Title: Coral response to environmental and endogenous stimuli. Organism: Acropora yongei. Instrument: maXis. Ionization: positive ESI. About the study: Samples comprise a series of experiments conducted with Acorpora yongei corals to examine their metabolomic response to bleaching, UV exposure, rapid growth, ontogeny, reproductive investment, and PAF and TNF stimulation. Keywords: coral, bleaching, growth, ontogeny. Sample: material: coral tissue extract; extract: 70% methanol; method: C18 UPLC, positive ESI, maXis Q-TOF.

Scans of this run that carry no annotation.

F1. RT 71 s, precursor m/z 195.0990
{"MZ": [122.9463,134.9412,140.9585,141.9561,147.9685,158.9702,170.9644,174.9858,176.9800,177.9756], "rel": [54,45,44,23,20,34,19,20,100,35]}

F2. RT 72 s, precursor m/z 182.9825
{"MZ": [97.9573,115.9691,124.9735,133.9781,136.9743,142.9822,148.9409,155.9808,161.9526,163.9602], "rel": [50,49,45,100,30,46,27,29,27,35]}

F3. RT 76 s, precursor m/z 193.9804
{"MZ": [68.0090,122.9480,138.9669,140.9592,156.9730,158.9200,158.9694,174.9682,176.9805,184.9477], "rel": [18,31,23,42,24,17,100,29,85,19]}

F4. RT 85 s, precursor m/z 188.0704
{"MZ": [115.0571,116.9305,117.0759,117.9345,134.9422,143.0724,152.9549,168.9255,170.9632,172.9713], "rel": [22,50,20,32,100,35,37,23,31,22]}

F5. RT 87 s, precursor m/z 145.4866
{"MZ": [88.9538,106.9639,107.9653,115.9687,116.9315,124.9726,133.9792,141.9685,142.9867,143.9853], "rel": [40,45,21,56,31,72,100,21,21,20]}

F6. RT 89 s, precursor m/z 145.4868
{"MZ": [96.9960,97.9575,115.9502,115.9682,117.9626,124.9718,133.9804,134.9392,135.9745,142.9839], "rel": [19,55,19,77,19,90,100,29,39,51]}

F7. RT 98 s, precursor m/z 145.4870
{"MZ": [97.9589,106.9629,115.9674,116.9310,124.9744,133.9768,134.9410,134.9778,142.0185,142.9842], "rel": [39,42,67,35,41,100,69,41,27,54]}

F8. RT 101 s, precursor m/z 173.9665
{"MZ": [106.9646,115.9661,124.9736,133.9793,134.9426,134.9785,138.9531,142.9832,156.9630,157.9632], "rel": [49,39,77,56,32,33,58,100,54,34]}

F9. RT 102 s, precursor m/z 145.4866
{"MZ": [88.9528,97.9575,106.9628,115.9683,124.9734,133.9793,134.9397,134.9767,138.9488,142.9857], "rel": [25,51,31,29,68,100,27,37,32,84]}

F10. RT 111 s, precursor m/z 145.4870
{"MZ": [103.0542,111.9584,115.0556,115.9704,124.9741,133.9794,134.9426,134.9765,135.9784,142.9859], "rel": [15,16,24,36,61,100,32,48,15,41]}

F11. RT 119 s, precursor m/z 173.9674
{"MZ": [106.9651,115.9673,116.9294,124.9727,133.9779,136.9362,138.9534,142.9864,156.9639,157.9592], "rel": [22,27,26,54,100,24,62,66,68,23]}

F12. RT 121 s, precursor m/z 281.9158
{"MZ": [136.0581,194.9085,216.9240,227.8820,230.9326,237.8816,244.9172,245.8950,263.9062,269.9181], "rel": [25,16,22,22,20,19,24,22,100,20]}

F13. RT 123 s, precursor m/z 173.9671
{"MZ": [97.9578,106.9621,115.9690,124.9735,133.9785,134.9427,138.9531,140.9539,142.9853,156.9628], "rel": [23,25,17,58,43,21,26,18,25,100]}

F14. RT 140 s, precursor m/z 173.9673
{"MZ": [106.9631,116.9295,124.9744,133.9791,134.9453,135.9444,138.9516,139.9483,156.9615,157.9642], "rel": [100,40,39,100,27,26,98,33,58,26]}

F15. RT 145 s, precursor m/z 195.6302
{"MZ": [105.0701,140.9612,141.9804,148.9456,158.9715,170.9643,174.9690,176.9811,177.9757,179.9675], "rel": [20,54,17,18,73,19,17,100,19,16]}

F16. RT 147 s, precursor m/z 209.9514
{"MZ": [106.9632,115.9665,116.9310,124.9737,133.9785,134.9423,142.9842,173.9727,176.8934,194.9086], "rel": [57,33,33,48,100,50,39,23,25,23]}

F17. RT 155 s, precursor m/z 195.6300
{"MZ": [101.9500,101.9962,134.9442,140.9614,158.9696,160.9703,174.9862,176.9794,178.9773,180.0172], "rel": [21,21,22,89,28,22,43,100,21,23]}

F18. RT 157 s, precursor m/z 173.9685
{"MZ": [97.9566,115.9685,124.9743,133.9797,138.9534,142.9863,143.9804,156.9620,158.9669,163.9603], "rel": [31,49,51,47,95,42,21,100,24,34]}

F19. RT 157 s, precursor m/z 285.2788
{"MZ": [116.9295,119.0355,136.0626,169.9484,197.0426,220.8855,228.1466,230.9266,246.9019,252.9460], "rel": [13,21,100,13,13,13,13,13,23,16]}

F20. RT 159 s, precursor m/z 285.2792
{"MZ": [136.0605,161.0193,174.0882,222.9430,229.8844,232.8996,238.9231,247.9069,260.9306,264.9160], "rel": [100,13,13,13,16,14,17,13,14,16]}

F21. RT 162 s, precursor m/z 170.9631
{"MZ": [97.9575,106.9665,116.9318,118.9244,118.9721,125.0189,133.9813,134.9430,142.9833,152.9534], "rel": [66,30,100,25,27,25,54,48,25,91]}

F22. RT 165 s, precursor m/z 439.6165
{"MZ": [112.0427,136.0608,137.0616,143.1171,209.0830,216.0883,317.1029,371.3852,408.3525,434.2688], "rel": [14,100,14,13,15,81,12,13,13,13]}

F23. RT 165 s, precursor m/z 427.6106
{"MZ": [136.0606,216.0882,327.8852,332.0716,336.8688,350.8699,352.3253,366.8771,404.8812,406.0433], "rel": [100,22,21,27,20,21,21,19,21,26]}

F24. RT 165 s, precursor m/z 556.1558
{"MZ": [136.0618,137.0665,216.0905,284.1475,345.1081,386.4741,392.0261,442.7999,478.8510,536.9554], "rel": [100,21,16,13,10,11,13,10,11,11]}

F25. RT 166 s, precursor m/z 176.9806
{"MZ": [101.9500,120.9498,122.9487,137.9613,138.9507,140.9575,156.9647,158.9714,174.9802,176.9795], "rel": [25,15,46,16,63,70,16,80,32,100]}

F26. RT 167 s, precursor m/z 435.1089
{"MZ": [102.0565,112.0553,136.0622,157.1013,216.0831,216.1004,251.1481,254.1502,356.8636,398.4158], "rel": [15,15,100,17,28,21,15,19,18,17]}

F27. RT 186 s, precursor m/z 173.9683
{"MZ": [115.9707,124.9738,132.0740,133.9774,134.9420,138.9526,142.9843,155.9783,156.9625,158.9719], "rel": [35,29,26,52,28,25,20,21,100,25]}

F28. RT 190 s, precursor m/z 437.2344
{"MZ": [96.0009,129.1022,202.0751,203.1317,294.1270,358.2148,358.8667,361.3366,376.0946,437.2360], "rel": [12,16,9,10,9,9,9,9,9,100]}

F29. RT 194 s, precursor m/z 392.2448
{"MZ": [149.0235,268.1815,294.9005,309.1862,312.9097,313.2039,320.7161,334.7157,362.7453,392.2458], "rel": [29,19,34,27,43,18,27,22,20,100]}

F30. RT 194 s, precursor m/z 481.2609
{"MZ": [136.0767,184.0800,211.1013,224.8937,302.1196,318.9379,349.3656,354.1470,426.2604,481.2560], "rel": [23,21,22,20,22,20,24,28,23,100]}

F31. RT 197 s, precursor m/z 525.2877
{"MZ": [100.0798,213.0645,238.9614,268.9512,340.1350,398.9086,407.3518,465.2783,508.8424,525.2877], "rel": [20,26,24,23,29,20,20,21,22,100]}

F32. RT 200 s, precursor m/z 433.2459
{"MZ": [111.0967,120.0811,169.1339,197.1301,198.1253,245.1309,286.1773,339.1593,376.1910,378.8011], "rel": [20,44,100,90,28,34,56,22,20,22]}

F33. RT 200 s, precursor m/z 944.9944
{"MZ": [421.1805,483.3035,681.2484,756.8698,770.6805,772.0402,779.1901,807.5876,812.2546,884.7549], "rel": [85,78,58,100,63,65,67,80,80,97]}

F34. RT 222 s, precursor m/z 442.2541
{"MZ": [104.1087,184.0730,185.1480,241.1805,257.1649,272.1920,357.9246,363.1849,416.8295,425.1802], "rel": [17,100,16,15,15,18,16,18,15,15]}

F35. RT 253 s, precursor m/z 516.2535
{"MZ": [98.9936,130.0507,204.0658,404.7167,434.8244,442.2285,472.2469,473.2535,491.2415,516.2506], "rel": [16,14,14,14,16,15,22,15,16,100]}

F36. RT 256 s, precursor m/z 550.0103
{"MZ": [115.9621,184.0707,185.0803,264.1617,326.9164,331.1836,366.9875,517.7880,519.0023,528.0229], "rel": [17,100,17,19,17,19,18,19,21,18]}

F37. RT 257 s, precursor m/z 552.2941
{"MZ": [115.9587,155.1045,162.0512,184.0734,184.1068,185.0797,277.1776,278.1906,481.2446,516.7920], "rel": [26,10,10,100,13,12,22,11,11,10]}

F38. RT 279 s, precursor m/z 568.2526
{"MZ": [137.0595,231.1796,242.0386,249.1840,277.1798,278.1832,351.2160,352.2166,383.2425,489.8183], "rel": [18,7,5,16,100,11,48,13,12,7]}

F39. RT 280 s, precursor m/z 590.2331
{"MZ": [129.1016,166.0918,242.1469,249.1859,277.1749,405.2236,406.2271,408.8596,453.8869,530.7936], "rel": [14,19,13,12,21,100,30,14,14,14]}

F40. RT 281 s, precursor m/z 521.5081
{"MZ": [290.0995,396.4875,442.4879,451.4965,480.4884,480.9813,502.2403,503.2416,504.2657,507.4997], "rel": [22,33,33,52,23,35,32,28,100,65]}

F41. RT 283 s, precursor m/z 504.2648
{"MZ": [162.0196,179.0491,366.8770,376.3607,421.7932,453.5306,456.8000,486.2508,487.2560,504.2646], "rel": [7,4,6,5,4,5,5,5,9,100]}

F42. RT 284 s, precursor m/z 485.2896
{"MZ": [109.1024,177.0840,329.9751,337.2488,349.0902,384.8833,396.8474,412.2772,412.3397,433.8003], "rel": [68,69,71,68,72,75,75,100,68,71]}

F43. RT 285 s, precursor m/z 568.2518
{"MZ": [104.1053,137.0582,184.0732,203.1807,277.1818,278.1856,351.2162,364.2123,431.1791,566.2594], "rel": [16,13,27,18,100,21,51,14,27,16]}

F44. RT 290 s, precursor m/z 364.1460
{"MZ": [95.0885,156.0406,171.0013,202.0919,261.0316,282.1101,283.1198,347.1546,362.2372,364.1494], "rel": [15,15,22,21,26,22,100,26,23,21]}

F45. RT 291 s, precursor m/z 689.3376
{"MZ": [121.0694,163.0698,164.0767,169.0880,176.1159,212.1386,279.1525,347.2195,348.2271,481.3625], "rel": [18,19,18,19,21,21,24,100,27,21]}

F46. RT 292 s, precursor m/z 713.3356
{"MZ": [158.9651,172.9869,344.1029,498.7511,536.0745,549.7726,710.3119,711.3029,711.3495,713.3331], "rel": [14,16,18,17,16,19,22,33,28,100]}

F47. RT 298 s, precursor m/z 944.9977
{"MZ": [121.0827,282.1718,357.1685,414.1930,607.2256,661.7347,812.7147,844.6932,859.7056,945.0038], "rel": [39,36,33,31,44,30,33,31,51,100]}

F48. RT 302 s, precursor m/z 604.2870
{"MZ": [119.0849,137.0908,147.1176,161.0951,173.0289,184.0757,343.1477,345.2433,355.2676,424.6593], "rel": [21,34,21,21,25,100,23,34,22,21]}

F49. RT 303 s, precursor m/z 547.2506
{"MZ": [111.0820,215.1817,259.0803,360.1383,361.2836,390.8450,424.8193,450.2901,451.9217,547.2521], "rel": [12,12,16,12,12,14,14,12,13,100]}

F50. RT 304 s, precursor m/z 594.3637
{"MZ": [104.1071,132.1038,175.1112,178.1078,324.0228,349.3545,416.8867,418.8680,464.1586,594.3651], "rel": [20,30,9,15,10,10,10,10,9,100]}

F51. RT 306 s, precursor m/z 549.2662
{"MZ": [115.9596,199.1321,202.0919,283.1265,372.3599,385.2011,386.2118,493.7901,547.2515,549.2661], "rel": [7,5,5,6,5,6,6,5,67,100]}

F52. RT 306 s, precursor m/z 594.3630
{"MZ": [95.0497,96.0905,104.1085,132.1024,219.0288,305.2103,379.2476,499.7962,592.3409,594.3624], "rel": [14,10,36,20,11,26,14,10,10,100]}

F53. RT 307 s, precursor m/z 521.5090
{"MZ": [227.1376,395.4804,397.8478,424.4707,425.8369,442.4833,451.4918,498.4903,498.9883,507.5096], "rel": [24,35,24,38,27,23,100,35,38,59]}

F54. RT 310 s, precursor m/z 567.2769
{"MZ": [156.0393,184.9884,185.0401,433.0671,439.1584,440.1669,441.1779,442.1762,443.1700,565.2650], "rel": [10,10,11,10,74,20,100,22,12,10]}

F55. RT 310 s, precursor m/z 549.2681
{"MZ": [150.9759,216.0321,310.8717,387.9428,409.9307,426.8276,432.8276,478.8338,534.3496,549.2675], "rel": [11,10,11,12,13,11,11,12,26,100]}

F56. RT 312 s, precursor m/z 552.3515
{"MZ": [104.1083,132.1020,149.1352,184.0729,426.2479,495.2183,534.3380,535.3469,550.2709,552.3496], "rel": [53,34,21,74,25,22,100,36,25,99]}

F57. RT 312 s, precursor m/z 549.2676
{"MZ": [104.1072,115.9566,132.0965,172.9961,178.1091,184.0737,259.0757,358.1129,407.3036,534.3416], "rel": [100,37,28,26,37,55,26,25,26,81]}

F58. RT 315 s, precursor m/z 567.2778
{"MZ": [104.1088,107.0850,258.0772,275.0792,358.1229,387.1324,441.1764,442.2458,443.2423,461.7433], "rel": [25,16,18,23,35,33,34,100,32,17]}

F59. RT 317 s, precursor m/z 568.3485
{"MZ": [132.0999,194.0870,194.1259,275.0731,326.6720,331.0924,361.2307,442.2434,443.2482,549.2664], "rel": [28,18,20,19,20,31,19,100,48,39]}

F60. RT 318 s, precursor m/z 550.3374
{"MZ": [104.1076,104.1238,105.1096,117.9995,132.1005,133.1031,219.1441,458.8062,483.8029,550.3371], "rel": [82,15,16,16,27,14,14,15,15,100]}

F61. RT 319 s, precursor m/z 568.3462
{"MZ": [104.1084,132.1034,133.1077,176.0982,306.1554,356.9355,361.2113,442.2499,443.2457,456.8346], "rel": [34,33,35,21,100,26,67,43,27,27]}

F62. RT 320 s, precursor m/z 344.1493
{"MZ": [130.9992,156.0361,158.9942,171.0020,219.0164,228.0561,263.1208,293.0544,307.1577,311.0684], "rel": [75,45,24,25,37,69,100,94,28,44]}

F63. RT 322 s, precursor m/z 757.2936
{"MZ": [293.0555,311.0617,321.0491,322.0546,339.0646,437.0915,455.1062,456.1128,473.1197,711.2891], "rel": [26,14,29,15,10,14,100,18,12,27]}

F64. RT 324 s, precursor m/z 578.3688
{"MZ": [104.1078,125.0031,132.1030,184.0732,252.1488,348.9971,388.2404,560.3588,561.3607,578.3708], "rel": [37,7,35,15,6,6,12,29,12,100]}

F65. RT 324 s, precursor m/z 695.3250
{"MZ": [140.1414,230.2012,356.6718,493.7989,535.7153,544.5728,637.9862,658.2214,658.3993,695.3237], "rel": [18,16,19,24,19,18,22,17,21,100]}

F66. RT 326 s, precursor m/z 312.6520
{"MZ": [112.9914,146.0044,162.9494,178.0439,184.0738,191.0792,195.9674,214.0707,288.9224,309.1369], "rel": [35,21,30,22,100,21,22,22,24,24]}

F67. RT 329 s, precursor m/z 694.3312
{"MZ": [163.0612,175.1483,218.1991,241.1970,334.2366,351.2545,389.7754,576.8080,584.2500,685.3268], "rel": [92,37,39,38,38,100,39,37,41,37]}

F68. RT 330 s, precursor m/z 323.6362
{"MZ": [136.9294,154.9419,179.1436,210.9691,252.1133,261.1128,262.1183,271.1181,289.1270,303.2656], "rel": [100,67,68,50,36,48,29,26,92,26]}

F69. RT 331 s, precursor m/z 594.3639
{"MZ": [104.1086,132.1027,176.0932,234.1340,306.1555,307.1583,346.1855,387.2241,468.2592,594.3702], "rel": [28,100,19,19,65,27,32,33,20,18]}

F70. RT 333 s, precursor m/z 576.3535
{"MZ": [104.1068,105.1097,132.1020,184.0756,252.1361,357.1492,362.2031,387.2175,432.8885,576.3513], "rel": [67,9,25,10,10,10,9,9,10,100]}

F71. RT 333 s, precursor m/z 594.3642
{"MZ": [104.1063,132.1011,306.1517,331.2607,346.1840,386.2151,468.2598,469.2639,470.2663,576.3463], "rel": [11,16,11,7,7,8,100,33,10,6]}

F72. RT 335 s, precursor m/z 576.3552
{"MZ": [104.1074,132.1009,133.1074,184.0716,283.1149,487.5475,509.2679,509.3357,510.2771,576.3501], "rel": [50,19,23,17,14,14,25,18,19,100]}

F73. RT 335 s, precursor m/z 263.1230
{"MZ": [105.0731,131.0019,132.0048,147.0299,149.0127,156.0352,177.0082,201.0113,203.0194,203.1400], "rel": [38,91,35,86,51,100,28,35,27,31]}

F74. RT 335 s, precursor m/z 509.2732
{"MZ": [203.0530,263.1243,279.1940,281.9408,286.9364,374.8255,381.2178,386.9983,390.8800,509.2715], "rel": [6,3,3,4,4,3,3,3,4,100]}

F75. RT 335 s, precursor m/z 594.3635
{"MZ": [104.1069,132.1029,176.0900,293.1461,306.1548,346.1817,387.2221,428.2716,468.2567,469.2671], "rel": [46,45,54,67,75,100,28,23,61,27]}

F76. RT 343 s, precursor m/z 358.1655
{"MZ": [132.0260,147.0323,156.0341,158.9980,219.0558,220.9391,277.1363,278.1356,317.1774,358.1654], "rel": [46,42,100,33,43,33,86,46,33,60]}

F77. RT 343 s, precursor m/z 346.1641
{"MZ": [147.0311,156.0327,191.0326,215.1805,219.0523,229.1940,237.0629,265.1375,275.2049,346.1634], "rel": [47,44,50,100,44,48,41,47,42,60]}

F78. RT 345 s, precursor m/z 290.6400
{"MZ": [104.1064,125.0000,154.9408,166.0638,180.9573,181.0265,184.0736,185.0775,240.0983,241.1042], "rel": [51,52,16,20,37,44,100,30,65,16]}

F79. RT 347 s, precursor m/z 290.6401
{"MZ": [104.1060,124.9998,162.9471,166.0617,181.0250,184.0738,192.9573,240.0997,252.1014,288.9279], "rel": [31,28,36,25,24,100,28,65,23,23]}

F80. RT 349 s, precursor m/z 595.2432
{"MZ": [158.9967,177.0061,185.0126,199.0275,219.0208,275.0475,293.0548,311.0648,315.1636,551.2491], "rel": [54,32,25,51,27,39,100,56,93,37]}

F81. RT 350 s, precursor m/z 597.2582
{"MZ": [158.9968,185.0098,199.0250,237.0311,275.0425,293.0553,311.0685,315.1632,343.1849,401.1985], "rel": [41,16,34,19,83,83,26,100,18,17]}

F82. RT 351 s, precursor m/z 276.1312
{"MZ": [98.9753,112.9893,131.0014,147.0316,149.0123,156.0361,177.0062,184.0732,217.0371,227.0204], "rel": [19,21,75,23,58,100,23,31,25,22]}

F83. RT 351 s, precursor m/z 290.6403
{"MZ": [104.1052,112.9909,125.0003,133.1042,158.0373,180.9577,181.0287,184.0749,198.9700,210.9682], "rel": [50,43,33,27,27,37,32,100,23,34]}

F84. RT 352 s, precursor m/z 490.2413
{"MZ": [104.1053,158.9957,161.1321,235.2041,261.0271,279.0378,301.1653,319.6773,444.2121,472.2497], "rel": [28,50,32,83,43,100,29,30,30,46]}

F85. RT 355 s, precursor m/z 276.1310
{"MZ": [98.9739,105.0705,107.0866,119.0849,131.0013,147.0327,149.0118,156.0366,253.1100,271.1250], "rel": [18,16,21,27,100,25,48,44,20,18]}

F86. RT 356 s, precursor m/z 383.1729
{"MZ": [107.0857,156.0366,221.1191,228.0550,231.0127,237.0629,293.0562,302.1445,367.1947,383.1743], "rel": [14,49,24,24,14,19,16,100,23,76]}

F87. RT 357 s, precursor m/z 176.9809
{"MZ": [111.0421,122.9487,131.0238,133.9744,140.9585,141.9163,158.9708,170.9564,174.9861,176.9799], "rel": [15,30,19,17,34,20,25,17,22,100]}

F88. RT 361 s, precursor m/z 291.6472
{"MZ": [104.1065,124.9986,166.0661,180.9570,184.0746,198.9712,211.0972,228.9770,240.1017,247.1261], "rel": [32,34,36,47,100,32,62,30,55,42]}

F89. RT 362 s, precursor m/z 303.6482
{"MZ": [104.1078,112.9908,124.9998,162.9467,166.0636,181.0248,184.0745,240.0999,255.0867,258.0378], "rel": [42,12,47,23,19,24,100,68,12,13]}

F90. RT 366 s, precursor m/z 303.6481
{"MZ": [104.1077,112.9920,166.0642,167.0438,184.0747,192.9576,198.9687,210.9691,240.1012,265.1063], "rel": [53,17,19,19,100,23,18,22,29,25]}

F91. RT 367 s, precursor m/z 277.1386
{"MZ": [93.0713,111.0212,131.0023,147.0305,149.0117,156.0362,158.9970,203.0198,227.0196,248.9408], "rel": [40,31,100,41,61,100,46,29,26,31]}

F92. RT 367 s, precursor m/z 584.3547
{"MZ": [184.0780,367.1938,417.8419,425.2650,503.1869,525.2844,526.2861,531.2462,550.3216,563.3677], "rel": [11,7,6,9,7,100,27,9,7,8]}

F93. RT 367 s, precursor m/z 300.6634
{"MZ": [104.1077,112.9921,130.9976,132.0998,139.1115,184.0716,190.1479,207.9995,228.9830,252.9452], "rel": [100,28,29,60,28,75,45,35,27,33]}

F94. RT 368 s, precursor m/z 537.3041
{"MZ": [183.9991,185.0453,189.0053,327.0571,366.8736,418.0457,424.8441,465.2141,515.1517,537.3032], "rel": [8,9,7,9,8,10,8,8,8,100]}

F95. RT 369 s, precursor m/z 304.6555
{"MZ": [104.1087,111.0443,112.9932,125.0013,136.9316,181.0290,184.0744,240.1009,241.1020,266.1116], "rel": [18,13,29,20,41,30,100,74,18,12]}

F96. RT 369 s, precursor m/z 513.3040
{"MZ": [121.0564,150.1383,254.9060,267.0551,275.0662,412.6835,416.8379,422.8159,442.1638,513.3038], "rel": [5,6,6,6,6,6,6,6,6,100]}

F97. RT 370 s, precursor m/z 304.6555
{"MZ": [104.1075,110.9772,132.0352,149.0076,181.0246,184.0718,233.9366,240.1016,241.1005,258.0383], "rel": [31,20,25,20,31,100,22,98,31,21]}

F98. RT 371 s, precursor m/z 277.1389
{"MZ": [112.9907,121.0966,129.0202,131.0029,148.0339,156.0377,191.0225,216.9281,231.9379,233.0258], "rel": [32,25,21,100,22,78,37,23,23,23]}

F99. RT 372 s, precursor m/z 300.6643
{"MZ": [104.1068,132.1009,137.1282,155.0948,198.0554,234.1347,242.9157,243.1380,264.9000,285.0408], "rel": [100,33,37,27,29,36,27,31,28,27]}

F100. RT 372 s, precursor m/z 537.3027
{"MZ": [132.0989,247.0023,288.9890,361.7833,395.8263,442.2643,459.1599,476.8328,487.1573,537.3018], "rel": [6,7,7,9,6,7,7,7,7,100]}
